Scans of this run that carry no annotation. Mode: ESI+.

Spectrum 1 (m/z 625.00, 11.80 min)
98.962:37 100.076:73 117.092:44 124.087:37 133.087:22 175.134:31 201.047:137 228.233:43 233.176:21 276.175:29 279.094:138 280.096:21 283.262:24 284.295:72 296.237:21 301.076:36 399.310:30 413.323:36 443.334:49 457.349:46 479.264:23 487.360:37 501.377:23 515.393:27 554.371:999 554.873:614 555.374:211 555.875:48 562.361:27 573.472:67 574.476:22 576.385:79 576.885:39 590.384:38 590.884:21 612.394:31

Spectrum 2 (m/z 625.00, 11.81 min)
95.085:20 98.962:37 100.076:58 117.091:39 124.087:34 175.133:27 201.047:113 228.232:72 276.177:40 279.093:119 280.098:19 283.263:24 284.296:30 301.077:28 310.312:35 399.310:28 411.308:27 413.323:29 429.318:21 443.333:46 457.349:43 471.351:22 487.360:30 501.376:22 515.391:23 554.370:999 554.872:590 555.373:202 555.874:44 562.361:23 573.471:105 574.475:30 576.385:74 576.885:39 590.378:32 612.395:21

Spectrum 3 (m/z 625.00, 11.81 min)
98.962:37 100.076:62 117.091:35 124.087:39 175.134:26 201.047:120 228.233:103 276.176:36 279.095:117 283.264:24 284.297:20 290.193:25 292.208:19 301.077:29 308.240:19 310.311:52 399.309:26 411.307:43 413.326:32 443.334:44 455.336:26 457.349:34 471.346:22 487.357:29 501.376:23 554.371:999 554.872:565 555.373:181 555.876:46 562.358:21 573.471:110 574.475:38 576.384:62 576.885:32 590.381:30 590.885:22

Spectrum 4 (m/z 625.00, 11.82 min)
95.086:21 98.962:39 100.076:59 117.091:40 124.088:37 175.132:29 201.047:107 228.233:131 276.175:41 278.101:23 279.094:110 283.264:32 290.191:36 301.075:30 310.311:79 399.311:28 411.308:71 413.324:34 443.336:42 455.335:34 457.349:45 471.350:30 487.358:29 501.376:27 515.392:26 554.371:999 554.872:606 555.374:191 555.874:48 562.359:30 573.472:124 574.475:40 576.385:63 576.884:29 577.381:25 590.384:35

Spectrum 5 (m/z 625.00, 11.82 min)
98.962:33 100.076:56 117.090:33 124.086:33 175.136:29 201.047:107 228.233:143 276.175:39 278.102:27 279.095:113 280.097:19 283.263:36 290.191:42 301.075:26 310.254:19 310.312:82 399.309:24 411.308:78 413.325:29 443.334:41 455.335:56 457.350:39 487.360:35 501.375:22 531.387:19 554.371:999 554.873:598 555.374:208 555.875:51 562.359:24 573.473:108 574.476:33 576.385:53 576.886:28 587.414:24 590.383:33

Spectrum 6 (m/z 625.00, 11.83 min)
98.962:32 100.076:56 117.091:34 124.087:35 175.132:27 201.047:118 228.232:117 276.176:35 278.100:35 279.094:115 283.265:30 290.191:55 301.075:28 310.311:68 399.307:23 411.308:89 413.325:32 443.335:38 455.333:57 457.346:34 471.353:27 487.359:28 499.360:25 501.374:22 543.385:21 554.370:999 554.872:579 555.373:198 555.874:52 562.359:25 573.471:69 574.476:24 576.385:43 576.886:22 590.382:33 590.883:20

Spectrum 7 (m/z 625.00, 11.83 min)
98.962:34 100.076:54 117.091:39 124.087:37 175.134:27 201.047:99 228.233:102 276.176:35 278.101:44 279.095:109 280.098:22 283.264:37 290.192:63 292.116:25 301.076:22 310.311:56 399.307:27 411.307:87 413.326:27 443.334:39 455.335:82 457.349:40 487.360:30 499.363:41 501.375:21 543.388:24 554.371:999 554.872:579 555.374:196 555.877:46 562.355:23 573.471:43 576.384:36 576.886:21 587.415:21 590.383:31

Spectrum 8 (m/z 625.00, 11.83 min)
98.962:31 100.076:55 117.091:35 124.087:37 175.133:30 201.046:106 228.233:67 276.175:28 278.100:56 279.094:118 280.099:20 283.263:33 290.191:71 292.116:34 301.078:28 310.312:42 399.308:22 411.308:77 413.323:29 443.334:42 455.334:89 457.349:47 471.357:34 487.360:32 499.361:42 501.374:21 543.387:30 554.370:999 554.872:563 555.373:203 555.874:51 562.357:22 573.472:26 576.387:30 576.887:22 590.380:26

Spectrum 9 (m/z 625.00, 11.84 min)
98.962:34 100.076:55 117.091:30 124.087:40 175.133:28 201.047:116 228.233:37 229.142:23 272.145:23 276.175:29 278.101:56 279.094:138 280.097:23 283.264:31 290.190:70 292.118:37 301.076:32 310.312:24 399.308:25 411.308:52 413.323:29 443.336:44 455.334:77 457.348:44 471.359:30 487.359:30 499.362:50 543.388:30 553.362:22 554.371:999 554.872:578 555.373:205 555.873:44 562.361:25 576.385:35 590.382:28

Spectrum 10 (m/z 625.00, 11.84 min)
98.962:41 100.076:61 117.092:40 124.087:36 175.133:23 201.047:122 272.146:28 276.175:27 278.100:59 279.094:134 280.098:24 283.264:30 290.191:67 292.117:42 296.238:26 301.077:34 344.331:24 358.348:26 399.307:23 411.308:37 413.323:28 443.334:46 455.336:67 457.350:38 471.361:40 487.361:40 499.361:45 501.376:27 543.388:23 554.371:999 554.872:587 555.373:197 555.874:48 562.356:23 576.385:31 590.379:24

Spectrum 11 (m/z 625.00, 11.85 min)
98.962:37 100.076:63 117.092:36 124.087:40 175.133:28 201.047:110 272.144:37 276.175:25 278.100:55 279.094:131 290.191:81 292.116:51 296.238:20 301.076:35 344.332:24 358.348:25 399.307:24 411.307:22 413.324:31 443.334:42 455.333:42 457.349:44 471.365:34 487.360:33 499.361:42 501.375:23 553.361:24 554.370:999 554.872:558 555.373:197 555.874:57 559.131:32 562.357:22 576.383:21 590.379:25 590.601:22

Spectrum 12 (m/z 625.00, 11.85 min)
98.962:35 100.076:60 117.092:40 124.087:41 175.132:32 201.047:126 229.142:22 272.143:34 276.175:29 278.100:51 279.095:141 280.097:23 290.190:73 292.116:66 296.239:22 301.076:29 358.348:24 399.310:25 413.325:28 443.333:47 455.334:24 457.351:42 471.364:34 487.360:37 499.361:25 501.375:27 553.364:22 554.370:999 554.873:581 555.375:204 555.875:54 559.131:70 560.132:29 562.358:25 576.387:26 590.383:27

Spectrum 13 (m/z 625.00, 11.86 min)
98.962:36 100.076:76 117.091:40 124.088:45 133.087:22 175.133:25 201.047:120 272.144:53 274.162:28 276.175:25 278.101:41 279.094:136 290.190:64 292.116:59 296.239:24 301.077:32 358.348:32 399.309:28 413.326:34 443.334:46 457.349:47 463.282:28 471.366:39 487.361:35 501.378:24 553.363:33 554.371:999 554.872:577 555.373:194 555.877:48 559.130:153 560.133:67 561.130:44 562.358:25 590.380:29 590.597:24

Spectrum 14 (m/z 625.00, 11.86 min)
98.962:43 100.076:58 117.091:35 124.087:44 175.134:24 201.047:128 272.145:71 274.159:29 278.100:37 279.094:128 281.051:25 290.190:61 292.117:60 296.239:27 301.077:28 358.348:30 399.307:27 413.323:38 443.334:49 457.349:49 463.281:46 471.364:42 487.361:35 501.377:33 553.360:37 554.370:999 554.873:555 555.373:177 555.874:38 559.132:328 560.133:147 561.131:96 562.133:27 562.358:30 590.381:27 601.505:29

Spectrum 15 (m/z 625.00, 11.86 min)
98.962:54 100.076:84 117.092:39 124.087:48 175.134:31 201.047:145 267.000:47 272.144:70 274.160:32 278.100:39 279.094:158 280.098:26 281.053:51 290.192:61 292.116:52 301.076:34 344.331:28 355.070:45 358.347:31 399.309:36 413.325:37 443.337:51 457.349:43 463.283:82 471.365:44 487.360:45 501.375:27 553.363:47 554.371:999 554.872:568 555.373:212 555.876:48 559.131:622 560.132:302 561.130:223 562.130:54

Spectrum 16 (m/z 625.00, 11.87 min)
98.962:42 100.076:74 117.092:35 124.087:41 201.047:139 207.033:39 267.000:87 272.145:66 274.161:33 278.102:42 279.094:151 281.051:85 290.191:51 292.115:34 301.077:35 355.070:84 413.324:30 443.334:51 457.349:44 463.282:132 464.288:41 471.366:53 487.362:45 553.362:51 554.371:931 554.872:525 555.374:166 555.876:44 559.131:999 560.132:467 561.130:334 562.130:97 562.359:30 563.129:31 574.494:42 575.106:30

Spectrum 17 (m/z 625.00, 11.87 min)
98.962:32 100.076:57 117.091:25 124.087:34 201.047:90 207.033:54 223.064:26 267.000:93 272.145:42 278.099:34 279.094:101 281.052:91 283.264:36 290.191:38 292.117:29 355.070:96 371.102:29 413.325:27 443.335:40 457.349:35 463.282:127 464.287:30 471.365:38 487.361:31 553.363:39 554.371:602 554.873:371 555.374:118 555.875:32 559.132:999 560.132:479 561.130:352 562.130:109 563.128:32 574.492:41 575.107:26

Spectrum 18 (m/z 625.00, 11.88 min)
98.962:22 100.076:43 117.091:20 124.087:25 201.047:80 207.033:50 223.066:30 267.000:91 268.003:21 272.144:22 278.101:37 279.095:84 281.052:89 283.263:54 290.191:23 292.117:21 355.070:89 356.072:23 371.103:29 443.334:28 457.350:27 463.283:112 464.286:27 471.364:34 553.364:39 554.371:440 554.872:250 555.373:84 555.877:20 559.131:999 560.132:473 561.130:339 562.131:106 563.130:34 574.493:47 575.106:31

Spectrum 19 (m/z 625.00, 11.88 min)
98.962:21 100.076:38 124.087:24 201.047:68 207.033:48 223.064:28 267.000:90 272.145:19 278.100:36 279.094:77 281.051:88 282.052:20 283.263:67 290.191:20 292.116:20 355.070:85 356.072:23 371.101:29 443.335:26 457.350:20 463.282:98 464.285:27 471.363:28 553.362:29 554.371:352 554.873:212 555.373:71 555.876:18 559.131:999 559.371:19 560.132:478 561.130:344 562.130:113 563.128:36 574.492:35 575.106:32

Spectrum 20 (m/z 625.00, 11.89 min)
100.076:36 124.087:22 201.047:68 207.032:53 223.065:28 267.000:102 268.001:18 278.100:33 279.095:67 281.052:93 282.052:24 283.264:96 290.191:18 292.116:21 355.070:91 356.070:25 371.101:30 443.334:27 457.348:21 463.282:97 464.286:24 471.363:21 487.362:21 494.567:34 553.362:28 554.371:310 554.872:180 555.374:65 559.131:999 559.371:18 560.132:481 561.130:356 562.131:115 563.129:41 574.493:33 575.105:27

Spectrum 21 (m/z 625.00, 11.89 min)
98.962:19 100.076:34 124.088:21 201.047:61 207.033:55 223.065:28 255.232:20 267.000:88 278.101:38 279.095:65 281.052:87 282.053:20 283.264:94 311.295:20 355.070:91 356.071:27 371.102:28 443.333:23 457.350:21 463.283:81 464.287:21 471.364:23 494.567:61 495.569:20 553.362:29 554.371:282 554.872:165 555.374:54 559.132:999 559.371:19 560.132:486 561.130:359 562.131:124 563.129:37 574.493:23 575.106:31

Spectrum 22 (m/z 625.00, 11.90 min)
98.962:26 100.076:43 124.087:22 201.047:98 207.033:50 223.064:23 255.232:28 267.000:88 278.101:31 279.095:100 281.052:90 282.054:21 283.264:88 292.117:27 301.075:22 311.295:24 355.070:80 356.072:23 371.102:23 443.336:32 457.351:23 463.281:51 487.361:24 494.566:137 495.570:44 553.363:44 553.865:23 554.371:295 554.873:165 555.375:59 559.131:999 560.133:474 561.130:348 562.129:112 563.129:38 575.106:30

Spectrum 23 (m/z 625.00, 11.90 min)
98.963:34 100.076:53 124.088:36 201.047:90 207.033:51 223.064:27 255.232:26 267.000:97 278.100:28 279.095:97 281.052:91 283.264:89 292.117:37 301.077:24 311.296:26 355.071:86 356.072:25 371.102:32 413.324:24 443.335:36 457.350:32 463.283:45 487.362:25 494.567:181 495.571:56 523.362:29 553.362:49 553.865:26 554.371:320 554.873:188 555.373:58 559.132:999 560.132:490 561.130:356 562.129:115 563.129:36

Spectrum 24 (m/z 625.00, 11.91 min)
98.962:39 100.076:64 124.087:52 201.047:146 207.033:46 223.064:27 266.999:87 276.175:31 278.101:38 279.095:150 281.052:89 283.265:84 292.117:60 301.077:33 302.287:32 355.070:91 371.101:30 399.307:28 413.325:28 443.334:40 457.351:40 463.282:34 487.362:37 494.566:212 495.569:67 523.361:39 553.362:66 553.865:41 554.371:401 554.872:233 555.374:80 559.132:999 560.133:487 561.130:356 562.131:114 563.129:37

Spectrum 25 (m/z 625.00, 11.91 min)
98.962:57 100.076:100 124.087:69 201.047:175 207.032:44 267.000:87 276.175:44 278.100:44 279.094:193 280.099:41 281.052:89 283.264:81 292.117:81 301.076:40 302.286:42 310.254:32 355.071:79 399.308:39 413.325:40 443.334:67 457.351:59 487.362:47 494.567:234 495.571:79 501.375:33 523.363:50 553.364:102 553.864:47 554.371:503 554.872:276 555.373:95 559.133:999 560.133:476 561.130:327 562.131:106 563.132:38

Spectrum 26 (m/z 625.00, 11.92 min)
95.087:59 98.962:92 100.076:156 124.087:106 201.047:278 267.000:82 276.175:71 278.100:63 279.094:290 280.098:56 281.052:76 283.264:104 290.192:67 292.117:159 301.076:61 302.286:70 355.071:82 399.308:65 413.323:56 443.334:104 457.350:77 479.265:54 487.361:82 494.567:292 495.570:96 501.374:55 523.362:72 553.364:159 553.864:83 554.371:690 554.873:381 555.375:130 559.132:999 560.133:473 561.131:326 562.133:97

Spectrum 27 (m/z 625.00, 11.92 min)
95.086:134 97.102:86 98.962:118 100.076:283 107.086:90 109.102:87 121.102:89 124.088:171 135.117:97 201.047:514 267.001:88 276.176:110 279.095:497 280.098:85 283.264:120 290.191:123 292.117:231 296.238:89 301.076:120 302.285:86 310.311:123 413.324:91 443.335:183 457.350:134 487.359:126 494.566:352 495.571:101 553.362:236 553.866:117 554.371:999 554.872:560 555.374:187 559.132:881 560.132:386 561.130:251 562.134:91

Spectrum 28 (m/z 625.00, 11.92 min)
81.071:117 83.086:157 95.086:189 97.101:161 98.962:135 100.076:322 107.086:138 109.102:158 121.102:169 124.088:194 135.117:188 149.134:133 201.047:539 275.275:166 276.174:122 279.095:567 290.192:190 292.116:308 293.286:134 296.239:129 301.075:148 310.312:292 413.324:125 443.336:183 457.350:128 487.361:128 494.567:302 501.376:119 553.364:271 553.866:146 554.371:999 554.873:577 555.375:196 559.132:491 560.133:182 561.133:158

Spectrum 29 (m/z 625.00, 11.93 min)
69.070:164 81.070:209 83.086:237 93.071:179 95.086:293 97.101:277 98.962:147 100.076:390 107.086:197 109.101:225 121.101:272 124.087:204 135.117:276 149.133:224 201.048:567 274.160:144 275.274:262 276.176:136 279.094:557 283.265:132 290.190:188 292.116:362 293.285:228 301.076:155 310.311:473 413.326:147 443.335:232 457.350:183 487.361:164 494.567:211 553.363:270 553.864:154 554.371:999 554.872:542 555.373:199 559.133:243

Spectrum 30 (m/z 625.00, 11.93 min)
69.070:179 81.071:288 83.086:368 93.070:259 95.086:445 97.102:441 98.962:190 100.076:505 107.087:322 109.102:345 111.081:183 111.118:224 114.092:194 121.101:383 123.117:174 124.088:205 135.117:490 149.133:299 163.149:191 201.047:617 274.161:208 275.274:455 279.094:619 290.191:255 292.116:356 293.285:391 301.076:159 310.311:811 443.336:232 457.352:166 494.568:201 553.363:301 553.865:185 554.371:999 554.873:546 555.374:179

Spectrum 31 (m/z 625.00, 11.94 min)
69.070:252 81.070:320 83.086:413 93.070:290 95.086:563 97.065:197 97.102:530 98.962:165 100.076:454 107.086:340 109.101:394 111.081:193 111.117:238 114.092:245 121.101:471 123.118:187 124.087:195 125.096:171 135.117:579 149.133:367 163.148:180 201.047:533 274.159:190 275.274:513 279.094:664 290.191:250 292.117:285 293.285:452 301.076:186 310.311:999 311.314:184 443.334:201 457.350:177 553.363:280 554.371:710 554.873:450

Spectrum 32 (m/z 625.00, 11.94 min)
69.070:254 81.070:328 83.086:420 93.070:299 95.086:497 97.065:191 97.101:567 100.076:436 107.086:353 109.102:383 111.080:207 111.117:276 114.092:249 121.101:497 123.117:195 124.088:176 125.097:179 135.117:549 149.133:419 163.148:210 201.047:482 274.160:173 275.274:541 279.095:553 290.192:200 292.116:225 293.285:491 301.076:149 310.311:999 311.314:210 427.339:151 443.333:186 553.361:221 553.864:150 554.371:598 554.872:330

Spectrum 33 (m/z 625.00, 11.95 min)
69.070:273 81.070:334 83.086:437 91.055:160 93.070:284 95.086:505 97.065:179 97.102:526 100.076:419 107.086:353 109.102:384 111.081:214 111.117:233 114.092:216 121.101:486 123.117:189 124.088:139 125.097:197 135.117:573 149.133:393 163.149:207 201.047:440 274.160:197 275.274:537 279.095:493 290.192:203 292.116:194 293.285:480 310.254:146 310.311:999 311.314:186 427.341:163 443.334:162 553.363:196 554.371:492 554.872:248

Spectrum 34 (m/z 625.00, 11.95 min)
69.070:241 81.070:344 83.086:429 93.070:284 95.086:535 97.066:214 97.102:561 100.076:449 107.086:300 109.102:375 111.081:252 111.118:262 114.092:217 121.102:498 123.117:210 124.087:183 125.096:169 135.117:539 149.132:401 163.149:241 201.046:592 274.160:200 275.275:608 279.094:625 290.191:181 292.116:193 293.285:493 301.076:184 310.255:170 310.311:999 311.315:220 427.341:209 443.335:193 553.362:263 554.370:493 554.872:251

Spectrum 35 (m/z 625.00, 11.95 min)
69.070:285 81.070:367 83.086:457 93.070:294 95.086:578 97.102:526 100.076:537 107.086:352 109.101:363 111.117:255 114.092:215 121.101:510 123.118:197 124.087:223 135.117:575 149.133:403 163.149:247 201.047:646 274.161:290 275.274:557 279.094:707 290.191:269 292.116:207 293.285:493 301.077:197 310.254:226 310.311:999 311.314:219 427.340:311 443.334:232 457.350:204 504.346:312 553.363:265 554.370:552 554.871:276 603.440:250

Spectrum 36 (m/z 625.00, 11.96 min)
81.070:353 83.086:461 93.071:318 95.086:553 97.102:619 100.076:672 107.086:365 109.102:404 111.117:288 121.102:522 124.087:319 135.117:539 149.132:427 201.047:850 274.160:474 275.274:589 278.100:302 279.095:910 290.192:310 292.117:320 293.285:473 310.253:280 310.311:999 383.313:340 427.340:518 443.335:360 457.351:290 471.366:321 504.346:831 505.349:299 515.391:295 553.364:373 554.370:690 554.873:402 559.420:404 603.445:410

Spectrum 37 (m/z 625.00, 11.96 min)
95.086:284 97.101:243 100.076:413 107.085:179 109.102:183 121.101:281 124.088:215 135.117:234 149.133:171 201.047:639 274.160:362 275.274:238 276.175:202 278.099:171 279.094:719 283.171:184 290.192:210 292.117:243 293.285:185 301.077:183 310.254:199 310.311:466 383.312:333 427.339:466 443.333:249 457.350:184 471.366:355 504.345:999 505.347:317 515.392:326 553.362:249 554.370:428 554.873:234 559.419:286 603.443:287 605.406:186

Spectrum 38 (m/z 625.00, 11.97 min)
95.086:124 98.962:127 100.076:277 109.103:108 121.101:101 124.087:151 133.088:104 201.047:437 274.160:279 276.174:148 278.100:100 279.094:494 283.171:199 290.191:114 292.118:171 296.238:118 301.075:106 310.254:125 310.311:157 383.313:273 399.309:108 427.340:410 443.335:166 457.351:109 471.366:324 487.361:124 504.345:999 505.348:306 515.391:239 520.378:103 553.363:162 554.370:280 554.873:117 559.420:263 603.444:184 605.407:120

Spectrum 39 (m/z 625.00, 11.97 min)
95.086:71 98.961:95 100.076:206 124.087:145 201.047:341 229.142:71 274.160:249 276.176:156 279.094:384 283.170:178 290.190:82 292.117:128 296.238:97 301.076:94 310.254:78 310.312:68 383.312:215 427.339:353 428.344:86 443.335:140 457.349:109 471.366:307 472.371:77 487.360:77 504.346:999 505.348:321 515.392:252 520.376:127 553.362:118 553.865:79 554.371:193 554.874:108 559.418:182 587.489:72 603.447:121 605.406:127

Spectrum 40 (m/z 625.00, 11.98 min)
98.963:92 100.076:184 124.087:100 133.086:58 201.047:330 274.160:222 276.176:138 279.094:360 283.170:183 290.190:73 292.117:119 296.238:100 301.076:77 310.253:59 383.314:182 399.307:71 413.326:73 427.340:355 443.335:117 457.352:96 471.366:317 472.370:68 487.362:79 504.346:999 505.348:325 515.393:225 516.398:57 520.377:165 553.363:106 553.867:61 554.372:167 554.873:85 559.419:129 587.489:57 603.443:70 605.406:127

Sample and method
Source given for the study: cover crops
Preparation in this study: Root exudates from hydroponic cultures; Acquity UPLC (T3 column) with Xevo G2-XS Q-TOF, positive mode, DIA acquisition.
Sample: method: UPLC T3 column, positive mode, Q-TOF DIA; material: root exudate; setting: hydroponic
Study: CoverCrop RootExudates LCMS/MS DIA
Keywords: cover crops, root exudates
Repository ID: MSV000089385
